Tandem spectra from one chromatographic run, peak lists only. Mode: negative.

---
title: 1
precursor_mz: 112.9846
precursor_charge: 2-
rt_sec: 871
masses: [68.9947,112.9841]
heights: [100.00,5.27]

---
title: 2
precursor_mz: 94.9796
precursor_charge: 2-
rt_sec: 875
masses: [76.9691,94.9797]
heights: [100.00,42.75]

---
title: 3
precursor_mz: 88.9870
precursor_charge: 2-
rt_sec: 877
masses: [60.9921,88.9871,71.0126,87.0075,77.9463,107.8860,77.1125,70.6510,76.9899,64.4201]
heights: [100.00,71.35,16.05,8.04,6.26,5.57,5.55,5.26,4.96,4.96]

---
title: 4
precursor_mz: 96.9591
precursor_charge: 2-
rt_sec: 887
masses: [96.9592,78.9581,79.9563]
heights: [100.00,36.01,8.84]

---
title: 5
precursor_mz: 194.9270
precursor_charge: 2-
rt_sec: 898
masses: [96.9591]
heights: [100.00]

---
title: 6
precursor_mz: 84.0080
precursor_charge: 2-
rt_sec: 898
masses: [77.2146,70.8733,77.1613,54.1279,96.2307,70.8085,70.8772,77.0288,73.8544,70.9411]
heights: [100.00,96.97,96.92,89.89,87.99,85.11,83.79,82.71,81.74,77.49]

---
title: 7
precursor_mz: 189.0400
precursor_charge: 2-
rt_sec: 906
masses: [171.0294,189.0402,127.0392,101.0599,145.0502,99.0078,83.0491,111.0078,81.0333]
heights: [100.00,84.42,54.00,33.23,12.54,11.32,8.50,5.49,4.34]

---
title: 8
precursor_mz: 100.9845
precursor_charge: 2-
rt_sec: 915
masses: [56.9947,60.9920,58.9403,86.3691,84.1264,107.8894,73.7506,70.9954,96.2330,70.9621]
heights: [100.00,53.22,6.26,5.92,5.23,4.68,4.60,4.58,4.53,4.23]

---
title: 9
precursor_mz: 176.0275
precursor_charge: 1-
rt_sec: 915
masses: [158.0171,176.0276,88.0476,70.0369,114.0267,132.0373,69.0332]
heights: [100.00,19.96,9.59,8.86,5.38,5.34,4.82]

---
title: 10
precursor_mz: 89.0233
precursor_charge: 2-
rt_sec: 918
masses: [89.0234,71.0127,76.6763,60.9920,87.0076,83.8265,83.8027,59.0128,80.1209,83.7791]
heights: [100.00,1.38,1.31,1.18,1.16,1.11,1.09,1.08,1.05,1.00]

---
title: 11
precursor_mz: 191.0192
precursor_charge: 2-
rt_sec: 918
masses: [111.0079,191.0196,87.0078,85.0284,129.0187]
heights: [100.00,31.05,29.69,17.75,8.39]

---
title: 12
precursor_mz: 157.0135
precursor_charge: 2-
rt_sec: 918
masses: [69.0335,157.0137,113.0235,71.0128,90.9703]
heights: [100.00,44.78,27.03,13.85,10.53]

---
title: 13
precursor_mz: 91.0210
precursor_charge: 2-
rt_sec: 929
masses: [74.9897,93.0004,91.0211,59.9663,75.9611]
heights: [100.00,71.88,15.89,10.52,6.78]

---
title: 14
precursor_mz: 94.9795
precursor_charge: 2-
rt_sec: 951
masses: [76.9690,94.9796]
heights: [100.00,42.72]

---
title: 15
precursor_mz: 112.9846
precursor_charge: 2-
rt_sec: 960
masses: [68.9947,112.9844]
heights: [100.00,5.85]

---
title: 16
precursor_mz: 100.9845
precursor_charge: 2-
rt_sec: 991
masses: [56.9947,60.9920,73.5731,76.8023,76.8797,80.2539,70.5392,76.7823,70.5176,86.3656]
heights: [100.00,68.70,6.79,6.41,6.27,6.24,6.23,5.66,5.60,5.40]

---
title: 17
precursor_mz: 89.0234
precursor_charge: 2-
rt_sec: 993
masses: [89.0234,71.0125,84.3489,70.8096,73.8373,59.0127,80.5215,87.0076,107.8802,84.1637]
heights: [100.00,1.59,1.06,1.02,1.02,0.99,0.94,0.92,0.91,0.91]

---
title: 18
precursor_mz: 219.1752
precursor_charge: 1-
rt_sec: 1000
masses: [219.1755,133.8768,156.1496,58.9342,77.9428,73.9856,74.1074,204.1315,73.9809]
heights: [100.00,1.43,0.82,0.73,0.72,0.70,0.69,0.59,0.57]

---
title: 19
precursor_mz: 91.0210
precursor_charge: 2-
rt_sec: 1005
masses: [74.9897,93.0004,91.0212,59.9662,75.9613]
heights: [100.00,69.48,18.04,11.61,4.75]

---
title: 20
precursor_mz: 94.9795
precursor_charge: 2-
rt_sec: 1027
masses: [76.9690,94.9797]
heights: [100.00,42.60]

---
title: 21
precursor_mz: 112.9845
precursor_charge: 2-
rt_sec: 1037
masses: [68.9947,112.9844]
heights: [100.00,6.02]

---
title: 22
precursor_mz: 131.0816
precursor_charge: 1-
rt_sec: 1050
masses: [131.0817,107.8766,77.9409,58.9348,76.9969,77.0665,86.8741,74.9106]
heights: [100.00,3.04,2.80,2.38,2.10,1.97,1.82,1.79]

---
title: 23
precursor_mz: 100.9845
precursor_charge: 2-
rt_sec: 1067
masses: [56.9947,60.9920,70.6960,70.5639,70.5600,96.2250,64.4149,87.8565,84.0289]
heights: [100.00,71.83,6.48,5.40,5.22,4.77,4.73,4.39,4.32]

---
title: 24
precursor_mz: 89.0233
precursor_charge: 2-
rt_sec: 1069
masses: [89.0234,71.0123,87.0075,77.1682,84.3326,58.9385,97.1256,65.3119,77.9453,70.9418]
heights: [100.00,3.34,1.66,1.20,1.16,1.07,1.06,1.02,0.98,0.98]

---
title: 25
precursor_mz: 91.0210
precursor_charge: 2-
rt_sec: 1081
masses: [74.9897,93.0003,91.0211,59.9662,75.9612]
heights: [100.00,69.48,17.50,11.98,4.96]

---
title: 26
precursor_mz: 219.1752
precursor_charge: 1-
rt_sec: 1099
masses: [219.1755,58.9366,77.9441,107.8806,73.9548,74.1027,74.0233,68.0173,66.0979]
heights: [100.00,0.84,0.73,0.70,0.63,0.63,0.58,0.58,0.57]

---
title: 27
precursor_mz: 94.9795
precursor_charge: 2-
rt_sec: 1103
masses: [76.9690,94.9796]
heights: [100.00,40.38]

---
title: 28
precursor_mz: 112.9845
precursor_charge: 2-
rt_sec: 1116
masses: [68.9947,112.9840]
heights: [100.00,4.68]

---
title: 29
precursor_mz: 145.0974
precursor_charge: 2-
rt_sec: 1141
masses: [145.0975,73.7879,156.1429,77.0591,80.5084,77.0458,96.2215,86.3624,80.5226,92.4219]
heights: [100.00,1.30,1.17,1.17,1.10,1.06,1.06,1.05,1.02,1.01]

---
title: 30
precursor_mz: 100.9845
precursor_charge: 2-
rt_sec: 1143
masses: [56.9947,60.9920,77.2205,96.2351,73.8838,73.9944]
heights: [100.00,50.54,5.11,4.84,4.58,4.00]

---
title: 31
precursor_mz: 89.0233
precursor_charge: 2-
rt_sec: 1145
masses: [89.0234,71.0123,77.9411,86.3600,77.1723,77.2405,73.9764,84.4088,92.5385,73.9048]
heights: [100.00,3.33,1.06,1.04,1.04,0.98,0.94,0.92,0.92,0.91]

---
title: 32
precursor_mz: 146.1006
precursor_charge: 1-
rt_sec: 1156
masses: [146.1014,77.0698,77.9403,70.9024,97.0119]
heights: [100.00,2.24,1.70,1.51,1.47]

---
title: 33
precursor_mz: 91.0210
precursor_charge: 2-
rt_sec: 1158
masses: [74.9897,93.0004,91.0211,59.9662,75.9612]
heights: [100.00,69.34,18.69,12.22,5.20]

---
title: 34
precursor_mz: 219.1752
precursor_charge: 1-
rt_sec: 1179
masses: [219.1756,134.0506,107.8870,134.0389,77.9468,74.0302,129.9992,73.9343,73.9920]
heights: [100.00,0.99,0.93,0.85,0.83,0.71,0.66,0.65,0.64]

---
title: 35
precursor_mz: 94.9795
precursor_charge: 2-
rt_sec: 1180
masses: [76.9690,94.9797]
heights: [100.00,40.72]

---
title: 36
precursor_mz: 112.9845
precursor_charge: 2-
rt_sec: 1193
masses: [68.9947,112.9844]
heights: [100.00,6.22]

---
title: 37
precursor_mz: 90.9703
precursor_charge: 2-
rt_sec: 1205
masses: [74.9898,93.0004,59.9663,90.9704,75.9611]
heights: [100.00,71.58,11.82,7.63,4.47]

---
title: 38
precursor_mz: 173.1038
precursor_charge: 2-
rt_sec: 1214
masses: [131.0818,173.1038,156.0772]
heights: [100.00,19.74,6.33]

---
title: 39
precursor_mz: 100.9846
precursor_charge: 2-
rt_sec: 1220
masses: [56.9947,60.9920,77.1799,77.9474,86.3659,58.9376,54.1296,84.3387,73.9291,70.6988]
heights: [100.00,53.47,6.12,5.61,4.72,4.71,4.68,4.65,4.43,4.13]

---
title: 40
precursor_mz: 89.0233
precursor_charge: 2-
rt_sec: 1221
masses: [89.0235,71.0125,87.0075,77.1931,70.8482,70.8858,67.9728,70.8963,77.1433,67.9857]
heights: [100.00,4.06,1.23,1.21,1.06,1.05,0.98,0.98,0.94,0.94]

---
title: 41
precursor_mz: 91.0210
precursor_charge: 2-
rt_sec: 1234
masses: [74.9897,93.0004,91.0210,59.9662,75.9612]
heights: [100.00,70.31,17.72,11.80,4.41]

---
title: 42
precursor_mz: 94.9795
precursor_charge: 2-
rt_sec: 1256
masses: [76.9690,94.9796]
heights: [100.00,41.80]

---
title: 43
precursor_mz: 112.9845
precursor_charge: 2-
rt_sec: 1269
masses: [68.9947,112.9844]
heights: [100.00,6.12]

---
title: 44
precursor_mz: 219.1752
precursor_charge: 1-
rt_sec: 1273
masses: [219.1755,133.9769,159.0722,107.8843,59.0227,203.1420,133.0645,66.0182]
heights: [100.00,1.35,0.83,0.78,0.77,0.74,0.73,0.69]

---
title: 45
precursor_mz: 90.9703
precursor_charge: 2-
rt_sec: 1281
masses: [74.9898,93.0004,90.9704,59.9662,75.9611]
heights: [100.00,75.00,11.26,10.66,4.39]

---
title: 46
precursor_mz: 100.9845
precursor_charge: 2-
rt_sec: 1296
masses: [56.9947,60.9920,77.3145,71.0045,70.9998,86.3646,71.0414]
heights: [100.00,50.54,5.07,4.78,4.76,4.50,4.03]

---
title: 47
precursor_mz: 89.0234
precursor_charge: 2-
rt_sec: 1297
masses: [89.0234,71.0124,70.7002,87.0077,101.6216,76.8266,76.8487,76.9828,86.3663,77.9462]
heights: [100.00,2.99,1.37,1.32,1.23,1.19,1.13,1.06,0.96,0.93]

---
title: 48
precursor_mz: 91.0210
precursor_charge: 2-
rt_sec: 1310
masses: [74.9897,93.0003,91.0211,59.9662,75.9611]
heights: [100.00,68.41,17.60,11.05,4.39]

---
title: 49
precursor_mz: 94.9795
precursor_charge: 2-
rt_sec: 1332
masses: [76.9690,94.9796]
heights: [100.00,38.16]

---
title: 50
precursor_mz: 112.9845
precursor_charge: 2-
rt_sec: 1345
masses: [68.9947,112.9842]
heights: [100.00,4.91]

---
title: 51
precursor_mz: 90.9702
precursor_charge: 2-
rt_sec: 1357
masses: [74.9897,93.0003,59.9662,90.9703,75.9611]
heights: [100.00,66.31,11.94,11.41,4.01]

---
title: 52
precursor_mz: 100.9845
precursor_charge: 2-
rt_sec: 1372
masses: [56.9947,60.9921,77.1759,77.3331,77.9487,107.8867,96.2330,71.1128,77.2595]
heights: [100.00,61.82,5.44,5.28,5.15,4.64,4.21,4.07,4.04]

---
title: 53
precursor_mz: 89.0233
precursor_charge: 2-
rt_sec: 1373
masses: [89.0234,71.0124,87.0074,59.0125,70.9585,71.0565,84.4553,58.9405,70.8998,64.4213]
heights: [100.00,2.87,1.44,1.04,0.95,0.86,0.85,0.84,0.78,0.76]

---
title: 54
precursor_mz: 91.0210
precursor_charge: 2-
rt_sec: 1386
masses: [74.9897,93.0003,91.0211,59.9662,75.9612]
heights: [100.00,67.82,18.65,10.36,5.67]

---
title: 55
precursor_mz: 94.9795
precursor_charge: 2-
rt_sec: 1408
masses: [76.9690,94.9797]
heights: [100.00,40.84]

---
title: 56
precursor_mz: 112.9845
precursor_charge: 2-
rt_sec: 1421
masses: [68.9947,112.9841]
heights: [100.00,4.88]

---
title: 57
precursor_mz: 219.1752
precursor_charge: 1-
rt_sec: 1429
masses: [219.1755,184.8406,134.1293,77.9495,172.0829,58.9410,80.8891,159.9641,80.9684,80.9945]
heights: [100.00,1.20,1.12,0.98,0.88,0.86,0.81,0.80,0.76,0.75]

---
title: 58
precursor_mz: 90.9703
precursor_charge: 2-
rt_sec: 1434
masses: [74.9897,93.0003,90.9704,59.9662,75.9612]
heights: [100.00,66.94,13.73,9.71,4.13]

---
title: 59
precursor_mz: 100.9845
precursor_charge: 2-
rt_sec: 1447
masses: [56.9947,60.9920,77.3813,58.9396,74.0720]
heights: [100.00,47.36,5.85,4.66,4.32]

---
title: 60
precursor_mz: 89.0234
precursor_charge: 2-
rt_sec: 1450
masses: [89.0234,71.0124,87.0075,107.8841,77.4093,74.1691,77.2955,71.0549,77.4752,70.9490]
heights: [100.00,2.72,2.31,1.19,0.85,0.81,0.78,0.72,0.72,0.71]

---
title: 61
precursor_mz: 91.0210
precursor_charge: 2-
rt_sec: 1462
masses: [74.9897,93.0004,91.0211,59.9662,75.9612]
heights: [100.00,65.28,15.76,11.72,5.07]

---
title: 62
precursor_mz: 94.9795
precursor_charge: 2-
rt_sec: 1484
masses: [76.9690,94.9796]
heights: [100.00,41.97]

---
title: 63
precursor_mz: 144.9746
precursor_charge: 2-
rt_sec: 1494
masses: [134.1492,58.9351,77.2949,56.9946,156.4602,134.1379,84.6381,107.8775,71.0549,71.2504]
heights: [100.00,94.31,92.44,83.53,81.51,80.54,80.31,79.42,78.82,75.97]

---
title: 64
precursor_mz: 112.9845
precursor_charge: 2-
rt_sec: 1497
masses: [68.9947,112.9839]
heights: [100.00,5.28]

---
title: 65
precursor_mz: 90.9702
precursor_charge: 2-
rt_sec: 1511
masses: [74.9897,93.0003,90.9703,59.9662,75.9612]
heights: [100.00,69.19,13.18,11.13,5.55]

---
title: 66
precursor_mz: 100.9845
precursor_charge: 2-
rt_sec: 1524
masses: [56.9947,60.9921]
heights: [100.00,57.91]

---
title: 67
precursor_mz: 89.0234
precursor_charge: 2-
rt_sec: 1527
masses: [89.0234,71.0126,87.0077,70.8651,70.8835,77.9475,68.0189,77.1628,68.0017,70.8695]
heights: [100.00,3.98,1.56,0.99,0.98,0.95,0.91,0.81,0.78,0.77]

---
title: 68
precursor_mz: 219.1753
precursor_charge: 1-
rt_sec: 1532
masses: [219.1755,107.8849,80.9908,184.8299,134.1166,92.9967,81.0240,77.9459,80.9678,141.0091]
heights: [100.00,1.25,1.10,1.00,0.99,0.83,0.79,0.74,0.73,0.64]

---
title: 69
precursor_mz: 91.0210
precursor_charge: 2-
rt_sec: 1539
masses: [74.9898,93.0004,91.0212,59.9662,75.9613]
heights: [100.00,65.77,16.61,10.93,5.43]

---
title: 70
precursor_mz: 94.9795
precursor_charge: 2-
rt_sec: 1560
masses: [76.9690,94.9797]
heights: [100.00,40.65]

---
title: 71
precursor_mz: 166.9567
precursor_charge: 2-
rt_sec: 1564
masses: [122.9668,166.9569,60.9920,140.9774,56.9947,184.9674,59.9841,156.4985]
heights: [100.00,44.07,27.88,24.46,14.00,12.02,9.74,4.02]

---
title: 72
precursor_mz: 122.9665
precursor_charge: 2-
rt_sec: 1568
masses: [56.9944,59.9839,134.1317,77.9423,107.8767,71.0940,77.4075,77.3692,68.2230,77.6298]
heights: [100.00,88.38,27.69,26.34,23.23,22.89,22.01,21.94,21.09,21.07]

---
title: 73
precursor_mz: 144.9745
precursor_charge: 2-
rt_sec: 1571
masses: [56.9947,134.1484,156.4679,77.4837,84.7065,86.3611,77.4317,74.2643,77.5565,71.4296]
heights: [100.00,23.16,21.92,17.80,17.74,17.50,17.26,16.88,16.53,16.06]

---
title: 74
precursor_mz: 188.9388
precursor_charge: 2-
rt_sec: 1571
masses: [188.9391,56.9947,59.9842,206.9498,156.3635,134.0566,184.7336]
heights: [100.00,28.91,25.12,20.00,1.58,1.43,1.16]

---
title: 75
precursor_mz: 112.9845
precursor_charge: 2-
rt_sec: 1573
masses: [68.9947]
heights: [100.00]

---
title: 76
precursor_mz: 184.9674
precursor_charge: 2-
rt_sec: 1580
masses: [122.9667,166.9569,60.9920,140.9776,56.9947,184.9683,96.9871,59.9841]
heights: [100.00,36.87,27.34,24.32,19.10,13.07,6.46,4.85]

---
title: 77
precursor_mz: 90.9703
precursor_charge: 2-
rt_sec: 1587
masses: [74.9898,93.0004,90.9704,59.9662,75.9612]
heights: [100.00,67.24,11.57,10.87,5.16]

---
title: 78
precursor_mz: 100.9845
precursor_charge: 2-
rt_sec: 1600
masses: [56.9947,60.9920]
heights: [100.00,62.35]

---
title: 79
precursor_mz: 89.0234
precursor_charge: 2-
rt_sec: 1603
masses: [89.0235,71.0125,87.0073,107.8846,71.1858,68.3061,71.0713,74.2513,74.0863,77.2999]
heights: [100.00,3.00,2.42,0.81,0.75,0.70,0.69,0.66,0.63,0.62]

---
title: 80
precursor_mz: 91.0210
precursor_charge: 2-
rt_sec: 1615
masses: [74.9898,93.0004,91.0211,59.9662,75.9612]
heights: [100.00,70.21,17.27,10.57,4.60]

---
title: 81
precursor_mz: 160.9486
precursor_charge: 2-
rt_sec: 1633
masses: [60.9921,72.9687,116.9587]
heights: [100.00,53.76,27.47]

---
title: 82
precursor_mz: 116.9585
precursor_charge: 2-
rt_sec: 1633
masses: [60.9921,72.9687,73.0284]
heights: [100.00,28.49,12.78]

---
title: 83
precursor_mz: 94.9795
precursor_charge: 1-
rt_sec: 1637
masses: [76.9690,94.9797]
heights: [100.00,41.82]

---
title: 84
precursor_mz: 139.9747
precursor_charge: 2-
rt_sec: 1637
masses: [133.9774,156.2621,80.8890,159.0774,54.1312,74.5309,84.4777,61.5543,77.7311,77.3908]
heights: [100.00,78.08,66.21,59.81,59.62,58.15,53.61,52.29,52.20,50.29]

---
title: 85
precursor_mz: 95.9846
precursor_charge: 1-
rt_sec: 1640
masses: [77.9686,77.9427,63.0257]
heights: [100.00,9.35,5.99]

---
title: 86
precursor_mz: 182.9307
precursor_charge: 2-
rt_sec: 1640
masses: [138.9408,60.9920,182.9308,56.9947,156.9511,59.9841,74.3874,71.3211,200.9411,134.1631]
heights: [100.00,49.51,46.46,16.37,15.45,10.13,4.60,4.34,4.32,4.03]

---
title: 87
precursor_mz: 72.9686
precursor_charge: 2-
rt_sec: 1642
masses: [71.1198,68.2469,80.9231,71.1049,80.9636,77.4429,77.4386,65.5444,62.9467,65.5275]
heights: [100.00,52.78,46.56,41.32,39.55,39.34,35.16,33.32,32.83,32.60]

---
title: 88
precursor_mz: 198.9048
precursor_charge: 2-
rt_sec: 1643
masses: [60.9920,154.9149,198.9050,172.9254,59.9842]
heights: [100.00,50.63,20.25,6.61,4.72]

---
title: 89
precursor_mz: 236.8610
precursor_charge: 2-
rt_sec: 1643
masses: [236.8614,72.9687,59.9842,60.9920,130.9380]
heights: [100.00,38.09,24.16,5.58,1.90]

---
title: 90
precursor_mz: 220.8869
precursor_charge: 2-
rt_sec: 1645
masses: [220.8873,59.9842,56.9947,72.9687,60.9920]
heights: [100.00,29.05,26.07,8.43,1.23]

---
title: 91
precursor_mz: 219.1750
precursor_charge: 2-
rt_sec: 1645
masses: [219.1756,107.8810,70.6960,80.3288,84.0509,76.9011,80.3406,156.7852,83.9614,88.0052]
heights: [100.00,0.72,0.71,0.66,0.61,0.61,0.60,0.59,0.59,0.59]

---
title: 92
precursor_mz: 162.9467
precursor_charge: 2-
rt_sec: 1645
masses: [60.9921,74.9668,118.9565,61.9873,72.9688,62.9962]
heights: [100.00,45.31,19.47,11.54,8.30,7.56]

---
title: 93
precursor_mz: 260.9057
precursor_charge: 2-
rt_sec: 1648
masses: [60.9920,116.9587,154.9149,198.9050,72.9687,160.9488,204.9135,172.9249,216.9158]
heights: [100.00,87.21,56.20,43.60,34.01,29.22,20.12,6.70,5.60]

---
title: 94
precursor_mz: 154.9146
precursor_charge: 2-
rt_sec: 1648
masses: [72.9687,59.9842,60.9919,154.9145,76.8516,64.4179,76.8900,84.0571,76.9264,134.4497]
heights: [100.00,78.52,15.59,14.86,13.43,11.11,10.93,10.61,10.20,9.67]

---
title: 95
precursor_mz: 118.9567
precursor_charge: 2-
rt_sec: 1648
masses: [60.9921,74.9669,77.4873,71.1228,134.1576,77.4429,80.9683,71.1339,80.9345,77.4557]
heights: [100.00,23.21,5.38,5.11,4.84,4.71,4.68,4.46,4.42,4.38]

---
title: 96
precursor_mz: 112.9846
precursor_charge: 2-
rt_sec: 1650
masses: [68.9947,112.9841]
heights: [100.00,6.09]

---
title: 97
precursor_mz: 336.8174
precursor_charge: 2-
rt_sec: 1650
masses: [236.8614,292.8282,72.9687,336.8165,59.9841,172.9168]
heights: [100.00,26.42,16.63,14.92,11.92,6.32]

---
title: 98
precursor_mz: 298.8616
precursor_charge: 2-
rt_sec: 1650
masses: [236.8614,59.9842,72.9687,60.9921]
heights: [100.00,11.76,11.15,4.63]

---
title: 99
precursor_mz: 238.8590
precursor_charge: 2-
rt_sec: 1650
masses: [238.8597,72.9687,59.9842,74.9669,60.9920,220.8867,156.9406]
heights: [100.00,27.44,23.19,12.68,4.71,3.04,2.53]

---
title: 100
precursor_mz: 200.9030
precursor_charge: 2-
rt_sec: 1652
masses: [60.9921,156.9130,138.9408,200.9035,182.9313,56.9948,156.9510,174.9236,59.9841]
heights: [100.00,43.65,37.26,17.60,13.67,9.51,5.46,5.44,4.95]

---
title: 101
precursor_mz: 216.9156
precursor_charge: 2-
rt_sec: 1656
masses: [60.9921,154.9149,198.9052,116.9588,72.9688,172.9268,160.9484]
heights: [100.00,61.52,27.25,13.65,11.67,7.87,4.38]

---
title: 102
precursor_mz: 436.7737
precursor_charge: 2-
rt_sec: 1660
masses: [236.8614,374.7740,72.9687,59.9841,436.7765,300.3743,392.7810]
heights: [100.00,73.05,23.35,14.18,6.32,5.33,4.73]

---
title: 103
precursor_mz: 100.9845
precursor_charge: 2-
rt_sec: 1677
masses: [56.9947,60.9921,80.2596,73.5735,83.9470,80.2545,76.8367,107.8904,70.7056,76.9467]
heights: [100.00,61.08,5.73,5.66,5.64,5.51,5.30,5.22,4.90,4.88]

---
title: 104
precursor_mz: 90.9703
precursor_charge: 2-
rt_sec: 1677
masses: [74.9898,93.0004,59.9662,90.9703,75.9613]
heights: [100.00,68.26,10.68,7.65,4.35]

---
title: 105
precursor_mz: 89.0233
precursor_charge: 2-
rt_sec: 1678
masses: [89.0234,87.0077,77.5465,71.2163,77.5160,68.3381,71.1935,107.8790,71.1492,71.0126]
heights: [100.00,1.35,1.03,1.02,0.93,0.87,0.78,0.78,0.76,0.75]

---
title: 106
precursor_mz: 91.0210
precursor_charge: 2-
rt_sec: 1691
masses: [74.9898,93.0004,91.0211,59.9662,75.9613]
heights: [100.00,68.26,17.90,11.32,4.45]

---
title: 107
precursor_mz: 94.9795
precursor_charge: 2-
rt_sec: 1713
masses: [76.9690,94.9798]
heights: [100.00,41.72]

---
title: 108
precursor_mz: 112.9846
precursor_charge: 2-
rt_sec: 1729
masses: [68.9947,112.9842]
heights: [100.00,6.39]

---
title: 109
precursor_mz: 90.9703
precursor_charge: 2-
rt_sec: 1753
masses: [74.9898,93.0004,90.9704,59.9663,75.9613]
heights: [100.00,69.87,17.43,10.68,5.06]

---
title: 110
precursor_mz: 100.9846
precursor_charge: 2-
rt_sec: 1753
masses: [56.9947,60.9921,71.0480,71.0659]
heights: [100.00,54.20,4.40,4.34]

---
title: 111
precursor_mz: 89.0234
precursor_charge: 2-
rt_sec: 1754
masses: [89.0235,71.0125,107.8813,87.0073,101.7268,64.4165,96.2264,67.9777,65.3238,54.1293]
heights: [100.00,3.35,1.27,1.02,0.77,0.73,0.67,0.66,0.53,0.52]

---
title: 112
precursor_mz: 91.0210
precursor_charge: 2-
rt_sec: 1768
masses: [74.9898,93.0004,91.0211,59.9662,75.9612]
heights: [100.00,69.43,17.41,11.10,4.19]

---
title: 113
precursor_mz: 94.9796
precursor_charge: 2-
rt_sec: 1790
masses: [76.9691,94.9797]
heights: [100.00,41.11]

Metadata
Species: Homo sapiens
MS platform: Thermo Q Exactive HF hybrid Orbitrap
Run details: clinical group: peanut allergic; material: feces; chromatography: HILIC; SeQuant ZIC-pHILIC (150 x 2.1 mm,5um); allergic infant: Allergic 8 yrs
Data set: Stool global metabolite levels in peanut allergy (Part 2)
